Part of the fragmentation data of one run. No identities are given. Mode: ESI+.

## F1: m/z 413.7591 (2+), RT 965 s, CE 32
> 62.058  5.05
> 71.085  7.62
> 80.947  9.38
> 82.945  65.90
> 91.055  9.61
> 103.310  7.66
> 103.323  6.23
> 156.961  5.04
> 171.005  24.46
> 189.016  28.83
> 228.944  6.54
> 271.983  11.44
> 273.029  36.93
> 301.141  100.00
> 302.145  14.61
> 302.803  8.36
> 453.185  10.55
> 686.353  5.88

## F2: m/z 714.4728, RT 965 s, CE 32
> 55.935  23.95
> 71.929  14.22
> 72.937  18.01
> 80.949  14.37
> 90.948  19.70
> 113.976  13.38
> 287.740  12.90
> 309.147  12.36
> 310.167  17.38
> 311.165  25.46
> 313.274  100.00
> 328.182  17.92
> 329.178  35.55
> 342.150  14.14
> 384.192  18.20
> 402.206  32.30
> 623.439  17.02
> 640.445  25.46

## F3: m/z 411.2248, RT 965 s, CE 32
> 80.948  100.00
> 230.966  5.29

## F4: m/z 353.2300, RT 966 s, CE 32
> 92.684  86.59
> 350.215  100.00

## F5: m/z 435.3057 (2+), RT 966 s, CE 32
> 86.097  13.37
> 93.070  2.57
> 95.086  2.57
> 104.107  2.78
> 125.000  4.19
> 152.985  2.33
> 167.038  2.39
> 181.054  2.72
> 184.073  100.00
> 196.975  10.75
> 256.002  10.36
> 264.269  26.29
> 265.271  5.97
> 389.202  5.90
> 425.801  32.64
> 426.303  14.89
> 426.799  15.71
> 668.521  3.69

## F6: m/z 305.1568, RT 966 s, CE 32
> 51.940  6.73
> 67.935  10.62
> 84.937  2.91
> 201.865  13.24
> 202.873  29.25
> 203.879  9.38
> 216.890  5.19
> 217.860  3.36
> 218.868  33.47
> 219.875  13.78
> 220.884  47.95
> 221.885  4.25
> 234.900  6.93
> 240.099  3.24
> 242.907  5.73
> 256.004  4.40
> 290.963  11.16
> 305.159  100.00

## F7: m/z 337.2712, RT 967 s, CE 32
> 67.935  2.87
> 200.859  2.10
> 201.867  3.37
> 202.873  13.37
> 203.880  3.27
> 208.885  3.67
> 216.889  2.84
> 218.868  19.21
> 219.873  5.29
> 220.884  15.30
> 230.869  2.30
> 234.902  3.71
> 242.907  3.85
> 258.866  2.62
> 290.965  10.96
> 308.905  2.74
> 308.976  12.29
> 337.274  100.00

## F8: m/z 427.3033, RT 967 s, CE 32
> 57.070  2.53
> 71.085  3.08
> 80.948  2.47
> 83.085  2.38
> 86.097  4.42
> 162.947  3.61
> 180.958  4.85
> 184.073  9.00
> 198.967  3.92
> 240.029  2.95
> 264.269  6.51
> 265.270  2.99
> 301.140  2.98
> 324.326  100.00
> 417.813  6.92
> 418.324  2.59

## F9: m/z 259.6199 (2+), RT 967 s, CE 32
> 81.070  30.71
> 83.086  18.40
> 95.086  32.59
> 109.101  27.27
> 169.917  17.55
> 170.913  28.56
> 195.946  61.47
> 197.032  22.22
> 201.867  18.24
> 213.958  66.94
> 215.040  82.67
> 219.877  21.95
> 226.941  38.84
> 239.971  30.96
> 245.051  100.00
> 251.970  45.43
> 419.168  38.38
> 475.191  28.76

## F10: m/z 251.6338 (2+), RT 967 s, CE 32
> 98.984  42.07
> 99.081  15.60
> 136.931  54.44
> 153.071  8.60
> 154.941  41.24
> 161.012  16.24
> 172.955  20.17
> 173.010  39.79
> 195.913  9.25
> 195.949  13.67
> 210.969  8.44
> 213.958  10.97
> 219.018  15.47
> 220.016  10.94
> 441.207  80.96
> 442.216  14.48
> 459.219  100.00
> 460.217  20.51

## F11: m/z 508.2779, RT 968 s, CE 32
> 62.982  5.05
> 124.938  18.79
> 167.980  57.91
> 185.991  2.27
> 203.999  2.20
> 226.023  2.69
> 447.225  100.00
> 465.238  2.93
> 508.277  70.51

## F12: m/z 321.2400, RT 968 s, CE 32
> 83.087  6.99
> 95.085  7.40
> 101.910  5.42
> 163.008  6.98
> 175.007  7.70
> 188.879  12.11
> 203.873  6.20
> 204.874  21.17
> 206.891  16.42
> 220.869  9.59
> 221.880  6.73
> 222.884  22.83
> 233.069  6.16
> 240.098  6.79
> 255.999  7.71
> 289.180  6.49
> 306.939  27.51
> 321.237  100.00

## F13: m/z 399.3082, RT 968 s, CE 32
> 80.949  1.72
> 161.031  1.58
> 399.311  100.00

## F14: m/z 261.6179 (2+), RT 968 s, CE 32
> 57.070  66.07
> 65.279  51.68
> 81.070  47.66
> 83.086  35.84
> 95.086  61.86
> 173.081  54.18
> 216.955  97.56
> 217.037  46.44
> 220.882  96.11
> 228.940  42.13
> 229.937  44.66
> 242.971  82.87
> 246.954  38.90
> 247.048  100.00
> 248.046  51.45
> 254.971  57.44
> 272.980  43.18
> 478.215  38.18

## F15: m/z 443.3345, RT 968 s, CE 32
> 80.948  2.89
> 81.017  1.47
> 120.966  7.08
> 176.992  39.48
> 184.072  2.45
> 363.287  4.89
> 425.248  1.83
> 426.814  2.63
> 443.338  100.00

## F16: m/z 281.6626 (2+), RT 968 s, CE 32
> 57.070  17.71
> 69.070  11.37
> 81.071  15.17
> 83.085  15.53
> 95.086  15.68
> 109.101  13.09
> 129.525  11.19
> 148.534  13.58
> 157.540  9.82
> 180.887  11.21
> 184.075  21.28
> 208.884  11.99
> 240.100  19.87
> 250.177  100.00
> 281.661  14.26
> 299.065  23.25
> 323.226  10.64
> 341.240  18.20

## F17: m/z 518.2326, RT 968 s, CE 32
> 104.107  63.53
> 143.952  13.56
> 176.992  16.48
> 189.908  14.33
> 195.005  72.27
> 195.946  74.32
> 213.956  42.46
> 221.960  68.65
> 238.046  44.58
> 239.972  47.71
> 251.972  26.98
> 443.249  19.79
> 444.190  15.56
> 455.166  33.33
> 457.174  100.00
> 459.249  32.93
> 486.294  26.71
> 518.231  45.51

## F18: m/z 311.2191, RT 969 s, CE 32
> 57.071  1.89
> 107.052  1.90
> 109.100  1.55
> 131.001  3.35
> 143.001  2.26
> 153.022  1.79
> 170.995  2.60
> 174.990  4.58
> 181.052  1.62
> 185.011  4.03
> 189.005  8.81
> 199.026  3.28
> 203.021  3.84
> 213.039  1.90
> 225.043  3.32
> 307.129  1.65
> 309.140  2.11
> 311.221  100.00

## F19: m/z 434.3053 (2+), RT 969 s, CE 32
> 95.086  9.27
> 151.987  11.53
> 167.983  16.44
> 184.073  43.14
> 194.980  16.74
> 195.978  50.78
> 213.956  11.60
> 256.004  34.42
> 264.268  25.51
> 271.982  10.56
> 313.273  41.14
> 314.164  8.84
> 314.277  20.12
> 332.179  17.21
> 388.203  32.57
> 424.802  19.29
> 425.301  100.00
> 425.801  39.50

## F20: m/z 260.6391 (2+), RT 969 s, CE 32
> 67.935  22.99
> 136.932  30.05
> 154.943  26.33
> 168.925  21.53
> 185.928  34.49
> 201.867  35.58
> 202.870  27.70
> 203.938  39.93
> 213.960  45.77
> 216.041  35.55
> 217.040  23.45
> 218.868  21.00
> 219.875  100.00
> 220.881  55.33
> 231.970  35.07
> 246.052  52.04
> 247.050  37.92
> 477.234  61.97

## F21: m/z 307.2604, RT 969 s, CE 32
> 84.938  19.79
> 155.857  15.79
> 182.224  16.96
> 202.875  74.73
> 203.874  23.08
> 204.874  29.40
> 218.870  58.22
> 219.870  19.32
> 220.885  100.00
> 221.881  28.57
> 222.884  55.94
> 230.873  20.09
> 302.797  17.31
> 305.119  17.11

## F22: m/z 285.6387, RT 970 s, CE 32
> 57.070  42.28
> 71.086  30.95
> 81.070  26.65
> 95.085  49.01
> 99.044  100.00
> 123.117  83.77
> 138.115  25.37
> 147.081  53.18
> 195.061  31.34
> 197.131  56.82
> 199.891  52.90
> 200.895  37.77
> 253.090  68.43
> 268.266  53.83
> 271.103  31.23

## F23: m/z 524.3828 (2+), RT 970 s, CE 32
> 81.070  22.39
> 85.101  24.30
> 95.085  39.33
> 109.101  25.51
> 184.074  19.52
> 239.237  46.22
> 240.130  25.73
> 241.021  21.37
> 311.167  22.09
> 313.273  100.00
> 314.277  23.38
> 359.244  47.66
> 387.204  34.62
> 403.214  20.36
> 405.215  55.81
> 406.215  19.31
> 461.241  25.71
> 479.251  41.46

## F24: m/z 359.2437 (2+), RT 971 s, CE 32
> 57.070  71.78
> 71.086  59.77
> 81.070  28.96
> 83.086  23.40
> 85.101  45.97
> 95.086  58.25
> 109.101  32.69
> 166.985  19.93
> 208.996  27.86
> 239.236  17.83
> 240.130  17.88
> 241.022  41.33
> 313.275  48.39
> 387.205  37.35
> 405.215  100.00
> 406.217  31.20
> 461.240  33.28
> 479.253  23.60

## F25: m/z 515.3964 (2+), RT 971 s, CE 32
> 85.101  2.16
> 95.085  2.92
> 112.028  12.15
> 131.002  9.22
> 223.049  7.30
> 231.143  21.18
> 231.645  2.93
> 295.194  12.72
> 313.205  6.44
> 313.275  2.16
> 350.258  100.00
> 350.759  28.71
> 387.242  8.07

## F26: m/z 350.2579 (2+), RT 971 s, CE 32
> 57.070  14.27
> 71.086  12.29
> 81.070  3.65
> 85.101  6.90
> 95.086  6.48
> 109.102  3.85
> 112.028  31.86
> 131.002  29.05
> 149.012  5.28
> 223.049  17.46
> 231.143  46.95
> 231.645  8.50
> 295.194  28.98
> 296.199  3.45
> 313.204  19.30
> 313.276  4.17
> 350.258  100.00
> 387.242  20.03

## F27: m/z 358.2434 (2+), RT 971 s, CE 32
> 57.070  46.68
> 71.086  43.02
> 81.070  22.20
> 85.101  29.54
> 95.086  39.18
> 109.102  20.81
> 146.974  20.51
> 163.987  16.94
> 164.985  38.60
> 238.024  18.16
> 310.170  35.47
> 311.167  41.85
> 313.274  30.88
> 329.178  37.67
> 385.203  18.58
> 402.218  45.78
> 403.214  100.00
> 459.239  21.51

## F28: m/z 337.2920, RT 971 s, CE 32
> 63.042  1.23
> 81.052  1.47
> 99.063  8.03
> 263.257  1.46
> 319.281  1.52
> 337.292  100.00

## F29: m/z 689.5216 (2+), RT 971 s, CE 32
> 95.086  23.97
> 109.101  14.18
> 123.117  9.96
> 239.237  39.26
> 240.129  15.83
> 241.022  14.29
> 311.167  14.64
> 313.273  91.65
> 314.277  16.31
> 359.244  100.00
> 359.745  26.37
> 387.204  23.78
> 403.216  15.38
> 405.214  38.33
> 406.215  12.19
> 461.242  17.47
> 479.252  29.00
> 717.479  8.90

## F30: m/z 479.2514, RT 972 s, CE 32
> 148.974  8.89
> 158.995  8.54
> 166.985  30.13
> 173.010  10.74
> 174.990  9.36
> 189.005  8.58
> 190.985  8.06
> 205.000  9.55
> 209.084  11.64
> 223.011  9.51
> 233.034  7.61
> 313.169  7.53
> 313.273  22.86
> 314.175  7.59
> 331.180  7.53
> 387.204  24.98
> 405.215  100.00
> 461.241  22.40

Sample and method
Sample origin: Homo sapiens
Mass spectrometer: Thermo Q Exactive HF-X Orbitrap
Birth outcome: Live birth
Material: seminal plasma
Clinical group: low semen quality
Sample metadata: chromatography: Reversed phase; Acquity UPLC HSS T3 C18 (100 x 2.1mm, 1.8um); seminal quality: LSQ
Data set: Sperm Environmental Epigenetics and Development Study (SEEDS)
